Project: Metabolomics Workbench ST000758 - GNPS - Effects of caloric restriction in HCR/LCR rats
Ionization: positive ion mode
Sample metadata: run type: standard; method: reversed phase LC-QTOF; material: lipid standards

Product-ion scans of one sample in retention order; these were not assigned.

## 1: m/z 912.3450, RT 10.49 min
# ProductMz|Relative
606.8484|0.07
607.8535|0.87
608.8599|1.00
609.8657|0.92
610.8719|0.68
611.8783|0.49
612.8836|0.30
613.8895|0.11

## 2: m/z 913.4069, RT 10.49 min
# ProductMz|Relative
607.8533|0.10
608.8597|0.91
609.8671|1.00
610.8723|0.86
611.8787|0.57
612.8844|0.37
613.8878|0.16

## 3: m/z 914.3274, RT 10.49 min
# ProductMz|Relative
608.8575|0.07
609.8658|0.48
610.8723|0.53
611.8776|0.42
612.8848|0.24
613.8901|0.11
914.3239|1.00

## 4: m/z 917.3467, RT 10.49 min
# ProductMz|Relative
611.8792|0.25
612.8834|1.00
613.8900|0.75
614.8962|0.17
914.3985|0.05
917.3414|0.93

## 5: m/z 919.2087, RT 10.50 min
# ProductMz|Relative
612.8853|0.13
613.8900|0.86
614.8934|1.00
615.9012|0.18
916.4022|0.04

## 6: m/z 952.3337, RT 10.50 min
# ProductMz|Relative
59.0627|0.05
616.8936|0.07
617.9153|0.06
634.8702|0.06
905.6516|0.08
922.2999|1.00
935.7126|0.04
952.3459|0.48

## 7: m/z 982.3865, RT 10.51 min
# ProductMz|Relative
88.0749|0.01
88.1129|0.10
89.1153|0.01
291.2297|0.01
292.2337|0.01
429.0916|0.01
612.8788|0.01
922.3258|0.02
923.3033|0.11
924.3052|0.02
924.3341|0.03
964.7368|0.02
965.6980|0.03
965.7317|0.02
982.3935|1.00

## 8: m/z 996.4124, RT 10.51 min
# ProductMz|Relative
100.1145|0.01
102.1289|0.12
103.1272|0.01
610.8699|0.05
610.8958|0.05
979.7412|0.03
996.4092|1.00

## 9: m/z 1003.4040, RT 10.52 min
# ProductMz|Relative
102.1284|0.80
103.0850|0.05
103.1332|0.13
614.8983|0.07
918.2684|0.10
918.3147|0.06
921.2923|1.00
959.2638|0.07
1000.2151|0.04

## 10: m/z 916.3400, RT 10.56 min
# ProductMz|Relative
610.8720|0.06
611.8788|0.50
612.8855|0.46
613.8907|0.20
614.8943|0.02
916.3377|1.00

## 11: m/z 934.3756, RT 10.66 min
# ProductMz|Relative
471.2403|0.02
612.8896|0.04
613.8922|0.27
614.8891|0.04
628.9172|0.06
629.9225|0.48
630.9265|0.03
645.9371|0.04
827.6772|0.02
857.7010|0.06
899.7562|0.03
917.7689|0.03
934.3779|1.00

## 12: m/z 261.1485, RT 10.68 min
# ProductMz|Relative
56.9667|0.09
98.9766|1.00
99.9797|0.36
116.9880|0.13
124.1148|0.10
140.0058|0.10
141.0372|0.21
158.9958|0.46
159.0461|0.11
159.9704|0.07
160.0007|0.07
160.0338|0.11
201.0095|0.13
201.0245|0.17
201.0485|0.08
201.0645|0.17
219.0523|0.13

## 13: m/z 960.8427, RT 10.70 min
# ProductMz|Relative
505.2949|0.04
673.5096|0.11
709.5126|0.04
925.7465|0.10
925.7912|0.34
925.8367|0.05
942.8565|0.08
942.9215|0.04
943.8010|1.00

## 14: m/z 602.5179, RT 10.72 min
# ProductMz|Relative
88.1131|0.57
427.3018|0.04
427.3238|0.04
441.3199|0.05
455.3275|0.04
469.3449|0.03
483.3814|0.03
525.2285|0.09
585.3005|0.06
602.5183|1.00

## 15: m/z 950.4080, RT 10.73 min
# ProductMz|Relative
612.8838|0.02
613.8920|0.26
614.8979|0.02
644.9407|0.03
645.9476|0.50
646.9524|0.04
950.4085|1.00

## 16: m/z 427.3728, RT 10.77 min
# ProductMz|Relative
88.1136|0.26
102.1275|0.15
139.1135|0.12
185.1199|1.00
262.9821|0.62
264.9807|0.28
264.9876|0.17
288.9609|0.24
315.2577|0.25
323.0196|0.62
324.3289|0.33
341.0372|0.13
344.9744|0.16
344.9833|0.24
344.9930|0.13
357.0525|0.46
366.9410|0.20
385.0116|0.27
386.0023|0.20
392.1870|0.27
410.2752|0.21
410.4110|0.63

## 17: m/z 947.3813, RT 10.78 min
# ProductMz|Relative
610.8605|0.03
610.8802|0.03
612.8982|0.04
642.9261|0.23
643.8856|0.03
643.9361|0.25
644.9477|0.10
887.5692|0.02
929.2462|0.06
929.9778|0.06
947.3940|1.00

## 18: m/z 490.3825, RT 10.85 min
# ProductMz|Relative
100.1127|0.66
192.9614|0.08
318.1128|0.13
327.2843|0.10
371.2376|1.00
371.2617|0.23
388.0130|0.14
455.3453|0.08
455.3604|0.12
473.3187|0.24
490.3812|0.75

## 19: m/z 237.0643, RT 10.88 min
# ProductMz|Relative
88.1141|0.04
98.9752|1.00
116.9675|0.50
121.0992|0.04
158.9969|0.38
159.0321|0.36
177.0063|0.08
177.0407|0.39
195.0364|0.37
195.9584|0.05
219.0540|0.18
219.0840|0.12

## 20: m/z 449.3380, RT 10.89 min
# ProductMz|Relative
59.0626|0.67
102.1256|0.05
386.3428|0.04
414.2910|0.03
449.3398|1.00

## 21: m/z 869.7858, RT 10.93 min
# ProductMz|Relative
579.5349|0.13
580.5381|0.55
581.5418|1.00
582.5447|0.80

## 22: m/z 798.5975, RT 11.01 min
# ProductMz|Relative
149.0231|0.17
167.0342|0.06
279.1585|0.09
391.2853|1.00
798.5884|0.16

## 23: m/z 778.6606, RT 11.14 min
# ProductMz|Relative
116.1457|0.04
221.0484|0.07
237.0423|0.09
473.3303|0.11
491.3376|0.18
743.6180|1.00
761.6263|0.23
778.6564|0.78

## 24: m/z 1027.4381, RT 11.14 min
# ProductMz|Relative
633.9316|0.14
634.9352|1.00
635.9377|0.14
760.0160|0.11
902.3453|0.04
1027.4301|0.83

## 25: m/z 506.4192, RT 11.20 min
# ProductMz|Relative
88.1127|0.13
116.1432|1.00

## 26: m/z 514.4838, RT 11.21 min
# ProductMz|Relative
88.1133|1.00
102.1294|0.17

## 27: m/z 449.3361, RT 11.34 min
# ProductMz|Relative
59.0627|0.70
102.1275|0.04
347.0544|0.04
368.3346|0.05
388.9137|0.04
449.3402|1.00

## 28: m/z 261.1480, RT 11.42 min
# ProductMz|Relative
71.9535|0.09
98.9752|1.00
99.9793|0.33
116.9873|0.13
140.0018|0.19
140.9761|0.07
141.0036|0.27
141.0406|0.17
158.9982|0.23
159.0344|0.24
159.9689|0.15
160.0000|0.32
160.0349|0.21
178.0067|0.13
180.9772|0.07
200.0247|0.07
201.0251|0.15
201.0600|0.18
201.0953|0.12
219.0174|0.07
220.0570|0.06
226.1794|0.08

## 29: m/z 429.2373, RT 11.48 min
# ProductMz|Relative
88.1137|0.07
89.1194|0.02
102.1256|0.04
103.1311|0.02
165.0952|0.08
309.0205|0.01
309.0639|0.02
317.0838|0.02
325.0270|0.02
326.9676|0.06
341.0104|0.06
368.9990|0.02
369.0708|0.09
369.1821|0.07
369.1937|0.04
383.3296|0.34
385.0160|0.02
394.2961|0.03
412.2762|0.04
412.3019|0.02
412.3908|0.02
429.2393|1.00

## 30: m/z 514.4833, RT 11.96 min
# ProductMz|Relative
88.1133|1.00
289.9808|0.04
402.0966|0.11
514.4834|0.68

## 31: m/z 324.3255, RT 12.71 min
# ProductMz|Relative
86.0988|0.02
87.0457|0.01
88.1131|0.05
98.9768|0.03
101.0585|0.01
102.1290|0.02
116.9683|0.08
159.0342|0.01
195.0362|0.19
220.0955|0.01
229.1548|0.01
237.0827|0.22
247.2429|0.03
262.9817|0.02
263.9854|0.04
289.2502|0.03
306.2425|0.01
307.1778|0.02
307.2198|0.01
307.2451|0.01
307.2625|0.05
324.3262|1.00

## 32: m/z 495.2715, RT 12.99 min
# ProductMz|Relative
301.1416|0.04
413.2662|1.00
495.2701|0.16

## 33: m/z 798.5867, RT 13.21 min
# ProductMz|Relative
149.0228|0.19
167.0340|0.07
261.1495|0.05
279.1597|0.09
391.2844|1.00
798.5887|0.11

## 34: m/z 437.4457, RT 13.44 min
# ProductMz|Relative
88.1134|0.85
102.1281|0.07
149.0220|0.10
150.0260|0.05
256.9642|1.00
272.9802|0.06
274.9746|0.31
316.9861|0.14
323.1231|0.07
350.3434|0.13
377.0103|0.04
377.1156|0.08
377.1989|0.09
377.2455|0.06
420.3132|0.05
420.3268|0.17
437.4450|0.41

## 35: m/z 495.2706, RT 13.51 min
# ProductMz|Relative
301.1416|0.04
413.2663|1.00
495.2674|0.11

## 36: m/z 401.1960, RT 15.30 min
# ProductMz|Relative
59.0623|0.04
81.0707|0.01
88.1134|0.16
89.1158|0.04
145.0998|0.01
175.1126|0.01
229.1569|0.01
239.1808|0.01
280.9350|0.05
289.0667|0.05
296.9546|0.05
298.9407|0.03
298.9908|0.01
314.9516|0.01
340.9493|0.01
340.9717|0.05
341.0967|0.06
365.3174|0.04
365.3280|0.01
383.2791|0.01
383.3289|0.08
401.1931|1.00

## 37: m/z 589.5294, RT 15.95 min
# ProductMz|Relative
59.0628|0.33
88.1131|0.02
102.1287|0.02
413.2718|0.31
414.2886|0.02
470.3672|0.12
529.2262|0.07
589.5262|1.00

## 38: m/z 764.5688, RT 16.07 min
# ProductMz|Relative
102.1283|0.10
579.5339|0.45
764.5714|1.00

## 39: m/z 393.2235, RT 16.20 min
# ProductMz|Relative
71.0869|0.05
149.0230|1.00
150.0265|0.88
151.0284|0.59
167.0332|0.13
168.0368|0.13
169.0383|0.11
272.9387|0.05
280.1634|0.06
281.1651|0.11

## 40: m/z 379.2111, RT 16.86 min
# ProductMz|Relative
102.1288|0.07
149.0246|0.33
154.9342|0.07
172.9408|0.13
196.9431|0.08
214.9535|1.00
232.9638|0.14
256.9643|0.23
257.0008|0.17
257.9651|0.07
258.9642|0.55
260.9533|0.10
274.9815|0.12
275.0126|0.17
276.9691|0.19
318.9484|0.05
319.0100|0.08
319.0414|0.05
319.2060|0.06
362.2704|0.10
362.3166|0.07
379.2088|0.28

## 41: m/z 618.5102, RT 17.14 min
# ProductMz|Relative
88.1134|0.29
102.1259|0.05
228.2695|0.23
413.2628|0.10
577.3408|0.06
618.5115|1.00

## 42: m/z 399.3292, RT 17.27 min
# ProductMz|Relative
173.0942|0.05
180.9769|0.03
199.0727|0.03
256.9640|0.20
274.9772|0.06
279.0555|0.03
296.3001|0.03
296.9578|0.02
299.1641|0.05
338.9675|0.54
339.0795|0.03
356.9790|0.11
363.3018|0.03
381.3127|0.19
382.3721|0.03
399.3233|1.00

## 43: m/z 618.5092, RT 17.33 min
# ProductMz|Relative
88.1129|0.20
228.2687|0.20
413.2632|0.07
413.2800|0.02
577.3286|0.07
618.5156|1.00

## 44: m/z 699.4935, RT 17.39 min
# ProductMz|Relative
309.1329|0.02
579.5328|0.23
601.5182|0.25
699.4933|1.00

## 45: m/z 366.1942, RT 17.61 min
# ProductMz|Relative
88.1134|0.56
201.0466|0.12
279.0937|1.00
349.2906|0.04
366.1979|0.15

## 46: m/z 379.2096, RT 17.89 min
# ProductMz|Relative
142.9408|0.09
149.0253|1.00
153.0786|0.10
172.9415|0.26
214.9542|0.94
249.0745|0.09
256.9565|0.09
257.0131|0.09
258.8730|0.50
258.9492|0.35
261.1476|0.13
261.1591|0.09
274.9720|0.26
275.0077|0.16
276.8851|0.10
277.0084|0.23
280.9618|0.13
299.1889|0.10
318.9258|0.31
319.0046|0.14
319.1604|0.59
344.3080|0.22

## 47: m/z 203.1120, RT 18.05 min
# ProductMz|Relative
82.9991|0.66
101.0091|1.00
111.0053|0.05
119.0191|0.30
143.0192|0.16
143.0551|0.59
161.0297|0.13
161.0665|0.27
161.0905|0.04
161.9732|0.06
168.1055|0.16
185.0409|0.06
186.1077|0.06
203.1096|0.24

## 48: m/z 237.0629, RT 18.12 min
# ProductMz|Relative
98.9760|1.00
116.9673|0.08
116.9860|0.06
158.9961|0.54
159.0327|0.28
177.0075|0.15
177.0444|0.10
195.0354|0.12
219.0164|0.05
219.0535|0.11
219.0900|0.05

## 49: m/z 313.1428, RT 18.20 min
# ProductMz|Relative
91.0554|0.88
149.0227|1.00
205.0829|0.28
252.8875|0.06
294.9088|0.06
295.1969|0.10
295.2319|0.11
296.2309|0.10
313.1433|0.36

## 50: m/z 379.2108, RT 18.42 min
# ProductMz|Relative
149.0235|0.09
154.9325|0.05
172.9434|0.15
196.9424|0.07
214.9535|1.00
232.9651|0.20
256.9651|0.25
256.9997|0.08
258.9566|0.26
274.9761|0.07
275.0111|0.13
276.9667|0.09
319.0035|0.07

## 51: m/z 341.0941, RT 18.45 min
# ProductMz|Relative
98.9761|0.09
112.9265|0.03
132.9268|0.03
152.0614|0.09
158.9983|0.11
159.0337|0.06
165.0674|0.07
167.0879|0.04
172.9461|0.04
175.0314|0.03
182.0741|0.04
190.9930|0.04
214.9569|0.05
215.0270|0.06
216.9501|0.03
219.0290|0.04
228.0973|0.04
229.0434|0.10
236.9825|0.04
247.0515|0.03
280.9662|0.04
341.0937|1.00

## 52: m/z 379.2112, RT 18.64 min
# ProductMz|Relative
149.0237|0.09
154.9327|0.07
172.9426|0.16
196.9419|0.06
214.9538|1.00
232.9653|0.20
256.9639|0.24
257.0016|0.09
258.9450|0.08
258.9638|0.17
274.9745|0.09
275.0117|0.13
276.9692|0.12
318.9993|0.06
